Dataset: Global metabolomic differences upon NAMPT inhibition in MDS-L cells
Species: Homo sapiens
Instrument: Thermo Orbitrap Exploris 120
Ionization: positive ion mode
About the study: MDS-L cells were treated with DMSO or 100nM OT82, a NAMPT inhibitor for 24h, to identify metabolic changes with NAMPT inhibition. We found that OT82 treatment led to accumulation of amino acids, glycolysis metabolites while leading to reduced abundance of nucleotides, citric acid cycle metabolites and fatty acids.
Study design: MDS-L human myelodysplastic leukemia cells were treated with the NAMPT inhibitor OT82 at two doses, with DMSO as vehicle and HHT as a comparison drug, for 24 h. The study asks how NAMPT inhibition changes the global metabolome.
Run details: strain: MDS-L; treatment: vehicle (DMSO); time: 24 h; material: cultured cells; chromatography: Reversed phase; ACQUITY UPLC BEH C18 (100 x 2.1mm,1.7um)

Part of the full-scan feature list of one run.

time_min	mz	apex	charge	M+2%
1.51	170.096	1.8e5	-	-
1.51	231.916	1.6e5	-	-
1.51	254.949	1.4e5	-	-
1.51	184.961	1.2e5	-	-
1.51	83.038	9.6e4	-	-
1.51	143.997	9.1e4	-	-
1.51	128.951	7.2e4	-	-
1.51	208.944	6.9e4	-	-
1.51	163.940	6.0e4	-	-
1.51	146.982	5.8e4	-	-
1.51	293.855	5.3e4	-	-
1.51	254.378	5.2e4	-	-
1.51	135.945	4.7e4	-	-
1.51	189.008	4.5e4	-	-
1.51	97.534	3.1e4	-	-
1.51	177.972	3.0e4	-	-
1.51	86.060	3.0e4	-	-
1.51	280.868	2.9e4	-	-
1.51	181.951	2.8e4	-	-
1.51	249.970	2.8e4	-	-
1.51	155.003	2.4e4	-	-
1.52	200.972	3.0e5	-	-
1.52	146.053	4.8e4	-	-
1.52	180.990	4.5e4	-	-
1.52	201.973	3.3e4	-	-
1.52	230.918	3.0e4	-	-
1.52	143.070	2.7e4	-	-
1.52	457.817	2.5e4	-	-
1.52	101.012	8.1e4	-	-
1.52	258.404	2.9e4	-	-
1.52	250.397	2.6e4	-	-
1.53	163.060	4.1e4	-	-
1.53	122.019	2.8e4	-	-
1.53	260.391	2.7e4	-	-
1.53	173.081	2.5e4	-	-
1.53	100.014	2.0e5	-	-
1.53	129.066	3.1e4	-	-
1.53	146.982	3.0e4	-	-
1.54	162.998	8.2e4	-	-
1.54	163.133	3.0e4	-	-
1.54	182.962	5.7e4	-	-
1.54	119.090	2.5e4	-	-
1.55	115.050	3.1e4	-	-
1.55	112.976	2.5e4	-	-
1.56	223.988	3.0e5	-	-
1.56	167.999	6.3e4	-	-
1.56	259.154	4.8e4	-	-
1.56	115.039	1.2e5	-	-
1.56	128.071	9.5e4	-	-
1.56	110.522	8.1e4	-	-
1.56	101.012	6.5e4	-	-
1.56	87.044	4.3e4	-	-
1.56	190.993	2.8e4	-	-
1.57	361.222	2.0e5	-	-
1.57	102.055	1.5e5	-	-
1.57	140.962	4.4e4	-	-
1.57	441.189	4.2e4	-	-
1.57	146.982	3.4e4	-	-
1.57	199.996	3.6e4	-	-
1.58	223.064	1.1e5	-	-
1.59	159.065	3.3e4	-	-
1.59	606.921	6.7e4	-	-
1.59	112.520	6.5e4	-	-
1.59	101.012	5.7e4	-	-
1.59	113.023	2.5e4	-	-
1.60	269.138	9.5e4	-	-
1.60	133.050	3.1e4	-	-
1.60	146.982	2.7e4	-	-
1.60	467.801	2.4e5	-	-
1.60	149.045	2.5e4	-	-
1.61	119.029	2.5e4	-	-
1.61	129.018	2.4e4	-	-
1.61	110.522	7.1e4	-	-
1.62	167.055	3.8e4	-	-
1.62	90.009	1.0e5	-	-
1.63	124.039	1.1e5	-	-
1.63	110.522	7.8e4	-	-
1.63	449.791	3.0e4	-	-
1.64	120.027	3.5e4	-	-
1.64	101.012	5.9e4	-	-
1.64	100.112	4.9e4	-	-
1.64	331.916	3.2e4	-	-
1.64	183.988	2.6e4	-	-
1.65	126.055	1.7e5	-	-
1.65	112.520	4.9e4	-	-
1.67	299.062	4.9e4	-	-
1.67	101.012	6.8e4	-	-
1.68	200.991	2.9e4	-	-
1.68	117.055	8.9e4	-	-
1.68	129.055	5.9e4	-	-
1.68	120.029	3.6e4	-	-
1.68	526.838	2.7e4	-	-
1.69	187.960	8.4e4	-	-
1.69	362.226	4.5e4	-	-
1.69	466.818	4.0e4	-	-
1.69	183.988	3.6e4	-	-
1.69	146.981	3.1e4	-	-
1.69	480.833	2.7e4	-	-
1.69	112.520	6.5e4	-	-
1.70	194.118	3.8e5	1	-
